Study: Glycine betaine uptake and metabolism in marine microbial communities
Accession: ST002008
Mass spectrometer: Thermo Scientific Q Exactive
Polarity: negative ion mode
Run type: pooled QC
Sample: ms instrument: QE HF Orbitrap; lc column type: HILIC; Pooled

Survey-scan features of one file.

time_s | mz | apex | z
1002 | 87.0187 | 1.9e5 | -
1002 | 159.0302 | 1.8e5 | -
1002 | 164.0821 | 1.7e5 | -
1002 | 196.0622 | 1.6e5 | -
1002 | 174.0777 | 1.5e5 | -
1003 | 272.9242 | 1.3e5 | -
1003 | 101.0232 | 1.0e5 | -
1004 | 60.9566 | 3.3e5 | -
1004 | 107.0371 | 1.5e5 | -
1005 | 166.0535 | 1.4e5 | -
1006 | 256.9109 | 1.7e5 | -
1006 | 339.9042 | 1.6e5 | -
1006 | 101.0344 | 1.2e5 | -
1007 | 115.0389 | 1.5e5 | -
1007 | 123.9009 | 1.3e5 | -
1008 | 186.0778 | 7.3e5 | -
1008 | 162.0663 | 7.2e5 | -
1008 | 160.0507 | 6.2e5 | -
1008 | 147.0666 | 5.9e5 | -
1008 | 172.0620 | 4.9e5 | -
1008 | 198.0779 | 4.8e5 | -
1008 | 144.0557 | 4.7e5 | -
1008 | 121.0395 | 4.6e5 | -
1008 | 201.0776 | 4.4e5 | -
1008 | 228.0887 | 3.5e5 | -
1008 | 173.0824 | 3.1e5 | -
1008 | 161.0824 | 2.6e5 | -
1008 | 183.0668 | 2.1e5 | -
1008 | 115.0289 | 1.6e5 | -
1008 | 239.1054 | 1.1e5 | -
1008 | 338.8960 | 9.0e4 | -
1009 | 60.9828 | 8.6e5 | -
1009 | 222.9145 | 1.9e5 | -
1010 | 214.0802 | 1.8e5 | -
1011 | 180.9573 | 3.5e5 | -
1012 | 136.0505 | 9.0e5 | -
1012 | 124.0505 | 5.4e5 | -
1012 | 110.0347 | 4.6e5 | -
1012 | 84.0190 | 2.6e5 | -
1012 | 67.0289 | 2.2e5 | -
1012 | 69.0081 | 2.0e5 | -
1012 | 203.9283 | 1.2e5 | -
1012 | 135.0301 | 1.1e5 | -
1012 | 151.0503 | 1.1e5 | -
1012 | 128.0342 | 1.0e5 | -
1013 | 60.9791 | 2.2e5 | -
1013 | 272.9242 | 1.6e5 | -
1014 | 100.0028 | 1.1e5 | -
1015 | 92.0493 | 2.2e5 | -
1015 | 112.9981 | 1.6e5 | -
1017 | 105.9348 | 1.7e5 | -
1017 | 214.9331 | 1.5e5 | -
1017 | 206.9519 | 1.5e5 | -
1017 | 94.0286 | 1.4e5 | -
1017 | 141.0003 | 1.1e5 | -
1018 | 61.0015 | 9.3e5 | -
1018 | 157.0113 | 1.1e5 | -
1019 | 253.9027 | 1.2e5 | -
1020 | 60.8696 | 5.8e5 | -
1020 | 162.9592 | 1.2e5 | -
1021 | 186.0779 | 4.2e5 | -
1021 | 61.0272 | 2.9e5 | -
1022 | 122.0348 | 9.0e5 | -
1022 | 123.0552 | 5.3e5 | -
1022 | 65.9972 | 5.2e5 | -
1022 | 95.0239 | 5.0e5 | -
1022 | 107.0239 | 4.9e5 | -
1022 | 110.0347 | 4.5e5 | -
1022 | 108.0191 | 4.4e5 | -
1022 | 137.0346 | 3.1e5 | -
1022 | 140.0455 | 2.1e5 | -
1022 | 69.0082 | 2.1e5 | -
1022 | 134.0714 | 1.9e5 | -
1022 | 205.0724 | 1.8e5 | -
1022 | 123.0188 | 1.6e5 | -
1022 | 108.0384 | 1.6e5 | -
1023 | 120.0191 | 1.0e5 | -
1024 | 61.0094 | 1.4e5 | -
1024 | 117.0183 | 1.2e5 | -
1024 | 133.9840 | 1.2e5 | -
1025 | 171.1382 | 2.9e5 | -
1025 | 61.0048 | 2.4e5 | -
1025 | 227.9123 | 1.8e5 | -
1029 | 118.0399 | 6.8e5 | -
1030 | 148.0506 | 9.2e5 | -
1030 | 172.0621 | 3.6e5 | -
1030 | 61.0032 | 3.0e5 | -
1030 | 228.0887 | 2.2e5 | -
1031 | 256.9108 | 2.0e5 | -
1031 | 135.9440 | 1.9e5 | -
1032 | 190.9743 | 1.4e5 | -
1033 | 187.0618 | 3.6e5 | -
1033 | 116.0243 | 2.9e5 | -
1033 | 184.0620 | 2.4e5 | -
1033 | 210.0780 | 2.3e5 | -
1033 | 89.0133 | 2.0e5 | -
1033 | 165.0773 | 1.9e5 | -
1033 | 185.0824 | 1.9e5 | -
1033 | 133.0590 | 1.9e5 | -
1033 | 200.0935 | 1.5e5 | -
1033 | 161.0824 | 1.4e5 | -
1033 | 108.0555 | 1.4e5 | -
1033 | 158.0351 | 1.3e5 | -
1033 | 61.0366 | 1.3e5 | -
1033 | 112.9981 | 1.2e5 | -
1033 | 101.0344 | 1.1e5 | -
1035 | 66.0085 | 9.4e5 | -
1035 | 122.0348 | 9.0e5 | -
1035 | 107.0239 | 7.3e5 | -
1035 | 86.0235 | 6.9e5 | -
1035 | 110.0348 | 6.9e5 | -
1035 | 65.9972 | 6.5e5 | -
1035 | 95.0238 | 6.4e5 | -
1035 | 82.0398 | 6.4e5 | -
1035 | 125.0345 | 5.9e5 | -
1035 | 108.0191 | 5.7e5 | -
1035 | 111.0552 | 5.5e5 | -
1035 | 99.0188 | 5.2e5 | -
1035 | 97.0395 | 4.2e5 | -
1035 | 161.0460 | 3.6e5 | -
1035 | 113.0345 | 3.1e5 | -
1035 | 146.0349 | 2.8e5 | -
1035 | 84.0191 | 2.6e5 | -
1035 | 67.0289 | 2.6e5 | -
1035 | 94.0286 | 2.1e5 | -
1035 | 188.9537 | 1.8e5 | -
1035 | 88.0027 | 1.8e5 | -
1035 | 117.0187 | 1.7e5 | -
1035 | 204.0887 | 1.4e5 | -
1035 | 100.0392 | 1.4e5 | -
1035 | 102.0548 | 1.4e5 | -
1035 | 203.0933 | 1.3e5 | -
1036 | 165.0185 | 1.7e5 | -
1036 | 115.0389 | 1.3e5 | -
1037 | 100.0028 | 1.4e5 | -
1037 | 94.9918 | 1.3e5 | -
1038 | 61.0094 | 1.6e5 | -
1040 | 60.8695 | 7.5e5 | -
1040 | 122.0348 | 5.2e5 | -
1040 | 107.0432 | 4.1e5 | -
1040 | 60.9566 | 2.6e5 | -
1040 | 265.9101 | 2.0e5 | -
1041 | 214.9332 | 1.2e5 | -
1042 | 272.9243 | 1.4e5 | -
1043 | 206.9519 | 1.7e5 | -
1043 | 96.9686 | 1.5e5 | -
1043 | 346.8770 | 1.2e5 | -
1043 | 123.9009 | 1.1e5 | -
1044 | 61.0096 | 1.8e5 | -
1044 | 117.0185 | 1.2e5 | -
1045 | 61.0038 | 3.6e5 | -
1045 | 116.0242 | 2.0e5 | -
1045 | 80.0105 | 1.9e5 | -
1045 | 213.0884 | 1.4e5 | -
1046 | 60.9663 | 9.1e5 | -
1046 | 253.9025 | 1.7e5 | -
1047 | 61.0166 | 9.0e5 | -
1048 | 60.8696 | 6.4e5 | -
1048 | 101.0232 | 1.5e5 | -
1049 | 60.9668 | 9.4e5 | -
1049 | 68.0129 | 8.0e5 | -
1049 | 136.0505 | 7.8e5 | -
1049 | 82.0286 | 6.7e5 | -
1049 | 60.9570 | 2.1e5 | -
1049 | 152.0456 | 2.0e5 | -
1049 | 225.0890 | 1.5e5 | -
1049 | 128.0342 | 9.0e4 | -
1049 | 247.9121 | 6.8e4 | -
1050 | 92.0242 | 8.9e5 | -
1050 | 122.0348 | 8.0e5 | -
1050 | 90.0085 | 5.6e5 | -
1050 | 147.0666 | 3.3e5 | -
1050 | 67.0289 | 2.0e5 | -
1050 | 123.0189 | 1.9e5 | -
1050 | 84.0190 | 1.4e5 | -
1050 | 94.9919 | 1.3e5 | -
1051 | 248.9220 | 1.2e5 | -
1052 | 256.9109 | 1.5e5 | -
1053 | 60.9799 | 3.2e5 | -
1053 | 213.0727 | 1.8e5 | -
1053 | 76.9687 | 1.2e5 | -
1054 | 105.9347 | 1.2e5 | -
1054 | 243.1000 | 1.1e5 | -
1055 | 100.0392 | 1.4e5 | -
1055 | 134.9807 | 1.1e5 | -
1057 | 338.8959 | 1.3e5 | -
1057 | 110.0429 | 1.2e5 | -
1057 | 214.0789 | 1.1e5 | -
1057 | 185.0824 | 9.7e4 | -
1058 | 121.0508 | 9.1e5 | -
1058 | 157.0510 | 8.5e5 | -
1058 | 130.0400 | 7.9e5 | -
1058 | 105.0446 | 7.8e5 | -
1058 | 171.0668 | 7.8e5 | -
1058 | 134.0349 | 7.7e5 | -
1058 | 133.0508 | 6.7e5 | -
1058 | 90.0085 | 6.0e5 | -
1058 | 107.0239 | 5.3e5 | -
1058 | 186.0778 | 4.7e5 | -
1058 | 144.0557 | 3.8e5 | -
